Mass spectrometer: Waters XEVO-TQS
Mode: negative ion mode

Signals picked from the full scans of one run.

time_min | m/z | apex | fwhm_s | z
0.22 | 292.889 | 2.8e6 | 13 | -
0.26 | 121.058 | 2.5e6 | 18 | -
0.26 | 265.233 | 2.1e6 | 18 | -
0.26 | 196.988 | 1.7e6 | 16 | -
0.40 | 136.744 | 1.8e6 | 16 | -
0.40 | 156.847 | 1.7e6 | 13 | -
0.48 | 171.828 | 9.8e6 | 37 | -
0.48 | 171.956 | 9.4e6 | 50 | -
0.48 | 172.084 | 8.8e6 | 50 | -
0.48 | 172.148 | 6.4e6 | 61 | -
0.48 | 172.212 | 6.3e6 | 58 | -
0.48 | 171.508 | 5.6e6 | 55 | -
0.48 | 172.340 | 3.2e6 | 16 | -
0.48 | 134.951 | 2.4e6 | 50 | -
0.53 | 171.572 | 7.6e6 | 55 | -
0.53 | 171.636 | 7.5e6 | 47 | -
0.53 | 171.700 | 7.4e6 | 47 | -
0.53 | 172.980 | 4.8e6 | 16 | -
0.57 | 255.246 | 3.5e7 | 18 | -
0.57 | 255.054 | 3.3e7 | 18 | -
0.57 | 255.310 | 2.9e7 | 18 | -
0.57 | 180.087 | 1.4e7 | 11 | -
0.57 | 180.023 | 1.4e7 | 11 | -
0.57 | 179.767 | 1.0e7 | 11 | -
0.57 | 255.886 | 7.2e6 | 21 | -
0.57 | 478.019 | 6.9e6 | 29 | -
0.57 | 256.206 | 6.8e6 | 18 | -
0.57 | 255.630 | 6.5e6 | 21 | -
0.57 | 450.878 | 6.1e6 | 11 | -
0.57 | 477.827 | 5.9e6 | 26 | -
0.57 | 256.078 | 5.7e6 | 21 | -
0.57 | 451.326 | 5.0e6 | 29 | -
0.57 | 152.173 | 4.8e6 | 26 | -
0.57 | 159.024 | 4.0e6 | 37 | -
0.57 | 158.703 | 3.9e6 | 34 | -
0.57 | 241.226 | 3.8e6 | 13 | -
0.57 | 159.088 | 3.5e6 | 34 | -
0.57 | 479.171 | 3.4e6 | 34 | -
0.57 | 93.080 | 3.1e6 | 53 | -
0.57 | 158.960 | 3.1e6 | 55 | -
0.57 | 264.721 | 3.0e6 | 16 | -
0.57 | 151.917 | 2.9e6 | 32 | -
0.57 | 241.034 | 2.7e6 | 24 | -
0.57 | 310.941 | 2.7e6 | 16 | -
0.57 | 241.354 | 2.6e6 | 24 | -
0.57 | 158.511 | 2.3e6 | 42 | -
0.62 | 171.444 | 4.3e6 | 55 | -
0.62 | 158.896 | 4.2e6 | 40 | -
0.62 | 158.768 | 3.8e6 | 45 | -
0.62 | 92.888 | 3.5e6 | 18 | -
0.62 | 158.832 | 3.2e6 | 29 | -
0.62 | 134.759 | 2.7e6 | 26 | -
0.62 | 264.913 | 2.2e6 | 32 | -
0.62 | 293.017 | 2.2e6 | 24 | -
0.62 | 151.725 | 2.1e6 | 50 | -
0.62 | 265.105 | 2.0e6 | 29 | -
0.62 | 269.010 | 1.9e6 | 37 | -
0.62 | 156.911 | 1.8e6 | 21 | -
0.62 | 118.817 | 1.7e6 | 34 | -
0.62 | 159.280 | 1.7e6 | 34 | -
0.66 | 166.194 | 1.3e8 | 11 | -
0.66 | 166.258 | 1.3e8 | 11 | -
0.66 | 166.130 | 1.3e8 | 8 | -
0.66 | 165.554 | 1.3e8 | 11 | -
0.66 | 165.618 | 1.3e8 | 11 | -
0.66 | 165.682 | 1.3e8 | 8 | -
0.66 | 165.746 | 1.3e8 | 8 | -
0.66 | 165.810 | 1.3e8 | 11 | -
0.66 | 165.874 | 1.3e8 | 11 | -
0.66 | 165.938 | 1.3e8 | 11 | -
0.66 | 166.002 | 1.3e8 | 11 | -
0.66 | 166.066 | 1.3e8 | 8 | -
0.66 | 165.426 | 9.2e7 | 11 | -
0.66 | 283.222 | 5.7e7 | 11 | -
0.66 | 283.286 | 5.0e7 | 11 | -
0.66 | 283.094 | 5.0e7 | 11 | -
0.66 | 283.158 | 4.9e7 | 11 | -
0.66 | 283.414 | 4.7e7 | 11 | -
0.66 | 283.030 | 4.6e7 | 11 | -
0.66 | 283.350 | 4.5e7 | 11 | -
0.66 | 282.966 | 4.3e7 | 11 | -
0.66 | 282.838 | 4.2e7 | 11 | -
0.66 | 283.478 | 4.2e7 | 11 | -
0.66 | 282.902 | 4.1e7 | 13 | -
0.66 | 283.542 | 3.9e7 | 11 | -
0.66 | 282.774 | 3.8e7 | 11 | -
0.66 | 282.710 | 3.6e7 | 11 | -
0.66 | 283.606 | 2.3e7 | 11 | -
0.66 | 282.646 | 2.2e7 | 11 | -
0.66 | 281.237 | 1.8e7 | 16 | -
0.66 | 281.173 | 1.7e7 | 16 | -
0.66 | 284.182 | 1.5e7 | 11 | -
0.66 | 284.246 | 1.3e7 | 11 | -
0.66 | 281.365 | 1.3e7 | 11 | -
0.66 | 284.118 | 1.3e7 | 11 | -
0.66 | 280.853 | 1.2e7 | 11 | -
0.66 | 283.670 | 1.2e7 | 11 | -
0.66 | 283.798 | 1.1e7 | 11 | -
0.66 | 283.990 | 1.1e7 | 18 | -
0.66 | 284.438 | 1.1e7 | 13 | -
0.66 | 283.734 | 1.1e7 | 13 | -
0.66 | 284.054 | 1.1e7 | 11 | -
0.66 | 282.582 | 1.0e7 | 13 | -
0.66 | 283.862 | 1.0e7 | 13 | -
0.66 | 283.926 | 9.6e6 | 11 | -
0.66 | 284.310 | 9.5e6 | 13 | -
0.66 | 284.374 | 8.8e6 | 16 | -
0.66 | 168.819 | 5.6e6 | 16 | -
0.66 | 284.502 | 5.4e6 | 11 | -
0.66 | 256.526 | 5.0e6 | 21 | -
0.66 | 284.566 | 4.7e6 | 11 | -
0.66 | 168.563 | 2.9e6 | 26 | -
0.66 | 134.887 | 2.9e6 | 18 | -
0.66 | 264.785 | 2.5e6 | 37 | -
0.66 | 311.005 | 2.4e6 | 26 | -
0.66 | 134.695 | 2.3e6 | 26 | -
0.66 | 135.079 | 2.2e6 | 32 | -
0.66 | 134.567 | 2.0e6 | 21 | -
0.70 | 255.182 | 3.5e7 | 18 | -
0.70 | 255.118 | 3.3e7 | 18 | -
0.70 | 254.862 | 3.2e7 | 18 | -
0.70 | 255.374 | 2.9e7 | 18 | -
0.70 | 254.926 | 2.7e7 | 18 | -
0.70 | 254.734 | 2.4e7 | 16 | -
0.70 | 255.502 | 2.1e7 | 18 | -
0.70 | 254.670 | 1.5e7 | 18 | -
0.70 | 255.566 | 1.5e7 | 18 | -
0.70 | 254.606 | 9.7e6 | 16 | -
0.70 | 256.270 | 8.0e6 | 18 | -
0.70 | 256.398 | 7.8e6 | 16 | -
0.70 | 256.142 | 7.3e6 | 21 | -
0.70 | 255.694 | 6.8e6 | 26 | -
0.70 | 256.334 | 6.3e6 | 18 | -
0.70 | 255.950 | 6.0e6 | 18 | -
0.70 | 256.014 | 5.8e6 | 18 | -
0.70 | 255.822 | 5.1e6 | 24 | -
0.70 | 256.590 | 4.3e6 | 24 | -
0.70 | 310.877 | 3.8e6 | 16 | -
0.70 | 159.152 | 3.2e6 | 55 | -
0.70 | 227.078 | 2.9e6 | 16 | -
0.70 | 159.216 | 2.6e6 | 40 | -
0.70 | 134.823 | 2.5e6 | 40 | -
0.70 | 265.041 | 2.4e6 | 103 | -
0.70 | 135.015 | 2.2e6 | 29 | -
0.70 | 116.512 | 2.2e6 | 34 | -
0.75 | 172.020 | 7.5e6 | 53 | -
0.75 | 172.276 | 4.1e6 | 58 | -
0.75 | 158.639 | 4.0e6 | 55 | -
0.75 | 158.575 | 3.3e6 | 42 | -
0.75 | 151.853 | 2.4e6 | 40 | -
0.79 | 117.153 | 3.5e6 | 26 | -
0.79 | 136.744 | 2.0e6 | 21 | -
0.84 | 265.233 | 2.2e6 | 16 | -
0.84 | 269.074 | 2.2e6 | 16 | -
0.84 | 194.876 | 1.8e6 | 24 | -
0.88 | 171.892 | 9.4e6 | 50 | -
0.88 | 478.723 | 3.6e6 | 24 | -
0.88 | 135.975 | 2.4e6 | 29 | -
0.92 | 171.764 | 8.2e6 | 55 | -
0.92 | 171.380 | 3.2e6 | 69 | -
0.92 | 170.484 | 1.8e6 | 34 | -
0.97 | 92.759 | 2.1e6 | 142 | -
0.97 | 479.491 | 2.0e6 | 95 | -
0.97 | 123.683 | 1.7e6 | 47 | -
1.01 | 114.784 | 2.4e6 | 32 | -
1.01 | 173.236 | 2.2e6 | 40 | -
1.01 | 180.471 | 2.1e6 | 24 | -
1.01 | 499.079 | 2.0e6 | 148 | -
1.05 | 137.128 | 2.7e6 | 29 | -
1.05 | 173.172 | 2.5e6 | 26 | -
1.05 | 232.903 | 2.1e6 | 18 | -
1.05 | 171.124 | 2.0e6 | 50 | -
1.10 | 147.179 | 2.4e6 | 24 | -
1.10 | 499.143 | 2.0e6 | 37 | -
1.10 | 267.154 | 1.7e6 | 55 | -
1.14 | 479.363 | 2.9e6 | 42 | -
1.14 | 146.731 | 2.7e6 | 26 | -
1.14 | 171.060 | 2.7e6 | 18 | -
1.14 | 62.347 | 2.1e6 | 90 | -
1.14 | 479.043 | 1.9e6 | 74 | -
1.19 | 451.518 | 3.1e6 | 34 | -
1.19 | 147.051 | 2.4e6 | 37 | -
1.19 | 269.138 | 2.1e6 | 108 | -
1.19 | 146.539 | 1.8e6 | 26 | -
1.23 | 136.872 | 2.5e6 | 55 | -
1.23 | 123.875 | 2.3e6 | 32 | -
1.23 | 172.404 | 2.2e6 | 40 | -
1.27 | 61.707 | 5.3e6 | 53 | -
1.27 | 169.011 | 2.2e6 | 34 | -
1.27 | 136.040 | 2.0e6 | 45 | -
1.27 | 240.970 | 1.7e6 | 18 | -
1.32 | 62.283 | 4.1e6 | 82 | -
1.32 | 293.017 | 1.9e6 | 21 | -
1.32 | 232.583 | 1.7e6 | 37 | -
1.36 | 268.690 | 2.0e6 | 24 | -
1.36 | 268.754 | 1.9e6 | 26 | -
1.36 | 123.619 | 1.9e6 | 37 | -
1.36 | 264.977 | 1.8e6 | 40 | -
1.36 | 136.168 | 1.8e6 | 37 | -
1.36 | 171.316 | 1.7e6 | 37 | -
1.41 | 498.247 | 1.9e6 | 47 | -
1.45 | 267.025 | 2.5e6 | 58 | -
1.45 | 479.427 | 1.8e6 | 32 | -
1.49 | 62.219 | 5.4e6 | 211 | -
1.49 | 136.104 | 1.8e6 | 79 | -
1.49 | 479.619 | 1.8e6 | 42 | -
1.54 | 477.635 | 2.9e6 | 58 | -
1.54 | 293.209 | 2.8e6 | 13 | -
1.54 | 172.468 | 2.0e6 | 63 | -
1.54 | 169.203 | 1.9e6 | 29 | -
1.54 | 266.577 | 1.8e6 | 34 | -
1.54 | 168.563 | 1.8e6 | 53 | -
1.58 | 146.539 | 2.4e6 | 32 | -
1.58 | 136.744 | 1.8e6 | 63 | -
1.63 | 146.667 | 3.1e6 | 16 | -
1.63 | 255.822 | 2.6e6 | 45 | -
1.63 | 135.783 | 1.8e6 | 42 | -
1.63 | 233.224 | 1.7e6 | 32 | -
1.67 | 88.918 | 2.5e6 | 24 | -
1.67 | 282.582 | 1.7e6 | 47 | -
1.71 | 450.814 | 3.1e6 | 42 | -
1.76 | 479.235 | 1.8e6 | 79 | -
1.76 | 89.174 | 1.7e6 | 45 | -
1.76 | 136.808 | 1.7e6 | 29 | -
1.85 | 168.947 | 3.1e6 | 18 | -
1.85 | 92.695 | 1.8e6 | 34 | -
1.85 | 268.818 | 1.8e6 | 50 | -
1.85 | 232.839 | 1.7e6 | 79 | -
1.89 | 61.963 | 7.1e6 | 69 | -
1.89 | 165.362 | 2.1e6 | 37 | -
1.89 | 125.860 | 1.9e6 | 42 | -
1.89 | 89.238 | 1.7e6 | 47 | -
1.93 | 170.996 | 2.7e6 | 58 | -
1.93 | 241.290 | 1.8e6 | 55 | -
1.93 | 170.676 | 1.7e6 | 18 | -
1.98 | 61.899 | 6.5e6 | 206 | -
1.98 | 156.975 | 1.7e6 | 37 | -
2.02 | 128.037 | 2.2e6 | 18 | -
2.02 | 267.089 | 2.0e6 | 53 | -
2.02 | 92.888 | 2.0e6 | 163 | -
2.02 | 118.945 | 1.9e6 | 47 | -
2.02 | 227.142 | 1.9e6 | 95 | -
2.06 | 266.833 | 2.5e6 | 21 | -
2.11 | 478.915 | 1.8e6 | 63 | -
2.15 | 478.531 | 4.4e6 | 11 | -
2.20 | 62.091 | 6.7e6 | 282 | -
2.20 | 114.848 | 2.2e6 | 50 | -
2.24 | 140.457 | 2.3e6 | 34 | -
2.24 | 169.139 | 1.8e6 | 47 | -
2.24 | 283.734 | 1.8e6 | 47 | -
2.24 | 120.738 | 1.8e6 | 32 | -
2.24 | 283.926 | 1.7e6 | 53 | -
2.28 | 266.961 | 2.2e6 | 29 | -
2.28 | 232.967 | 1.8e6 | 26 | -
2.28 | 59.402 | 1.8e6 | 29 | -
2.33 | 61.643 | 5.7e6 | 182 | -
2.33 | 381.231 | 2.5e6 | 16 | -
2.33 | 264.849 | 2.1e6 | 37 | -
2.37 | 168.691 | 2.3e6 | 21 | -
2.37 | 233.096 | 2.2e6 | 13 | -
2.37 | 241.162 | 1.8e6 | 24 | -
2.42 | 200.958 | 1.9e6 | 34 | -
2.46 | 451.134 | 3.7e6 | 13 | -
2.46 | 146.603 | 2.3e6 | 53 | -
2.46 | 157.039 | 1.8e6 | 105 | -
2.50 | 241.034 | 1.8e6 | 24 | -
2.50 | 293.081 | 1.7e6 | 24 | -
2.55 | 146.987 | 2.9e6 | 24 | -
2.55 | 118.881 | 2.4e6 | 26 | -
2.55 | 178.422 | 2.1e6 | 58 | -
2.55 | 498.247 | 1.9e6 | 47 | -
2.59 | 146.795 | 2.3e6 | 76 | -
2.59 | 121.122 | 2.2e6 | 16 | -
2.59 | 89.174 | 2.1e6 | 76 | -
2.59 | 284.374 | 2.0e6 | 29 | -
2.59 | 172.596 | 1.9e6 | 55 | -
2.59 | 479.107 | 1.8e6 | 16 | -
2.64 | 146.539 | 1.9e6 | 32 | -
2.64 | 169.203 | 1.7e6 | 87 | -
2.72 | 284.118 | 2.0e6 | 34 | -
2.72 | 152.237 | 2.0e6 | 40 | -
2.72 | 116.769 | 1.8e6 | 24 | -
2.72 | 180.471 | 1.8e6 | 21 | -
2.72 | 168.755 | 1.7e6 | 132 | -
2.72 | 156.911 | 1.7e6 | 63 | -
2.77 | 168.691 | 1.7e6 | 47 | -
2.81 | 146.667 | 2.5e6 | 76 | -
2.81 | 241.162 | 1.8e6 | 34 | -
2.86 | 88.982 | 1.8e6 | 84 | -
2.86 | 124.003 | 1.8e6 | 42 | -
2.90 | 201.086 | 1.9e6 | 24 | -
2.94 | 170.612 | 2.4e6 | 16 | -
2.94 | 147.308 | 1.8e6 | 50 | -
2.99 | 147.051 | 3.4e6 | 24 | -
2.99 | 451.646 | 2.4e6 | 63 | -
2.99 | 136.872 | 2.0e6 | 76 | -
3.03 | 61.771 | 6.2e6 | 190 | -
3.03 | 117.025 | 2.0e6 | 40 | -
3.03 | 88.918 | 2.0e6 | 87 | -
3.03 | 157.103 | 1.9e6 | 69 | -
3.03 | 498.503 | 1.9e6 | 26 | -
3.07 | 61.515 | 3.3e6 | 34 | -
3.07 | 140.521 | 3.2e6 | 21 | -
3.07 | 88.790 | 1.9e6 | 34 | -
3.07 | 88.854 | 1.8e6 | 103 | -
3.12 | 136.808 | 1.9e6 | 29 | -
3.12 | 255.758 | 1.8e6 | 26 | -
3.12 | 172.532 | 1.7e6 | 97 | -
3.21 | 172.468 | 1.9e6 | 42 | -
3.25 | 62.347 | 2.2e6 | 47 | -
3.25 | 172.276 | 2.1e6 | 26 | -
3.29 | 283.670 | 1.9e6 | 45 | -
3.34 | 216.450 | 2.3e6 | 26 | -
3.34 | 264.977 | 2.3e6 | 34 | -
3.34 | 173.172 | 1.8e6 | 45 | -
3.38 | 266.769 | 2.1e6 | 13 | -
3.43 | 233.160 | 2.0e6 | 34 | -
3.43 | 171.892 | 1.9e6 | 79 | -
3.47 | 478.915 | 1.9e6 | 32 | -
3.47 | 186.937 | 1.8e6 | 21 | -
3.47 | 283.862 | 1.7e6 | 13 | -
3.51 | 115.232 | 3.0e6 | 18 | -
3.51 | 146.731 | 2.9e6 | 66 | -
3.51 | 146.539 | 2.5e6 | 24 | -
3.51 | 173.236 | 2.1e6 | 63 | -
3.51 | 227.078 | 1.9e6 | 58 | -
3.56 | 201.214 | 2.2e6 | 47 | -
3.56 | 187.193 | 2.0e6 | 13 | -
3.56 | 89.110 | 1.8e6 | 90 | -
3.60 | 88.790 | 1.8e6 | 26 | -
3.60 | 201.086 | 1.7e6 | 63 | -
3.65 | 147.179 | 2.9e6 | 24 | -
3.69 | 146.923 | 3.4e6 | 13 | -
3.69 | 146.859 | 2.7e6 | 16 | -
3.69 | 265.169 | 2.5e6 | 24 | -
3.69 | 123.939 | 2.1e6 | 87 | -
3.69 | 151.981 | 2.1e6 | 82 | -
3.69 | 147.244 | 2.0e6 | 13 | -
3.69 | 92.759 | 1.9e6 | 42 | -
3.69 | 499.015 | 1.7e6 | 40 | -
3.73 | 266.705 | 2.8e6 | 34 | -
3.73 | 116.704 | 2.0e6 | 18 | -
3.73 | 196.668 | 1.9e6 | 32 | -
3.73 | 256.270 | 1.8e6 | 116 | -
3.78 | 255.950 | 2.3e6 | 16 | -
3.78 | 266.577 | 2.1e6 | 16 | -
3.82 | 128.101 | 1.9e6 | 34 | -
3.87 | 498.375 | 1.7e6 | 58 | -
3.91 | 120.994 | 3.3e6 | 71 | -
3.95 | 498.247 | 2.2e6 | 11 | -
3.95 | 136.872 | 1.9e6 | 74 | -
3.95 | 283.670 | 1.7e6 | 42 | -
3.95 | 232.711 | 1.7e6 | 21 | -
4.00 | 61.579 | 4.7e6 | 37 | -
4.00 | 165.234 | 4.0e6 | 90 | -
4.00 | 114.912 | 2.6e6 | 21 | -
4.04 | 147.115 | 3.3e6 | 13 | -
4.04 | 255.822 | 2.4e6 | 18 | -
4.13 | 89.046 | 2.2e6 | 58 | -
4.13 | 477.699 | 2.0e6 | 21 | -
4.13 | 118.753 | 1.9e6 | 29 | -
4.13 | 283.926 | 1.8e6 | 26 | -
4.13 | 124.131 | 1.7e6 | 24 | -
4.17 | 121.186 | 3.0e6 | 21 | -
4.22 | 499.079 | 2.4e6 | 63 | -
4.22 | 125.860 | 2.2e6 | 24 | -
4.22 | 201.278 | 2.0e6 | 69 | -
4.22 | 265.041 | 1.7e6 | 18 | -
4.30 | 498.887 | 2.8e6 | 18 | -
4.35 | 164.850 | 5.4e6 | 100 | -
4.35 | 93.272 | 2.7e6 | 29 | -
4.39 | 147.244 | 1.8e6 | 50 | -
4.39 | 88.662 | 1.7e6 | 21 | -
4.44 | 120.930 | 3.2e6 | 76 | -
4.44 | 478.531 | 2.0e6 | 47 | -
4.44 | 233.031 | 2.0e6 | 66 | -
4.48 | 165.362 | 2.7e6 | 92 | -
4.48 | 341.029 | 1.8e6 | 84 | -
4.52 | 165.106 | 5.6e6 | 47 | -
4.52 | 121.058 | 2.8e6 | 47 | -
4.52 | 232.711 | 2.0e6 | 42 | -
4.57 | 121.122 | 2.7e6 | 63 | -
4.57 | 121.250 | 2.6e6 | 61 | -
4.61 | 136.936 | 2.7e6 | 11 | -
4.61 | 451.070 | 2.2e6 | 84 | -
4.61 | 120.738 | 2.2e6 | 100 | -
4.61 | 62.347 | 2.1e6 | 58 | -
4.61 | 478.723 | 1.8e6 | 32 | -
4.66 | 62.027 | 6.9e6 | 61 | -
4.66 | 186.873 | 2.4e6 | 29 | -
4.66 | 168.947 | 2.3e6 | 26 | -
4.66 | 119.137 | 1.9e6 | 47 | -
4.66 | 498.823 | 1.9e6 | 69 | -
4.66 | 187.257 | 1.9e6 | 32 | -
4.66 | 169.075 | 1.7e6 | 16 | -
4.66 | 118.881 | 1.7e6 | 29 | -
4.70 | 450.622 | 3.3e6 | 26 | -
4.70 | 120.802 | 3.1e6 | 26 | -
4.70 | 165.426 | 2.1e6 | 24 | -
4.70 | 256.142 | 1.8e6 | 69 | -
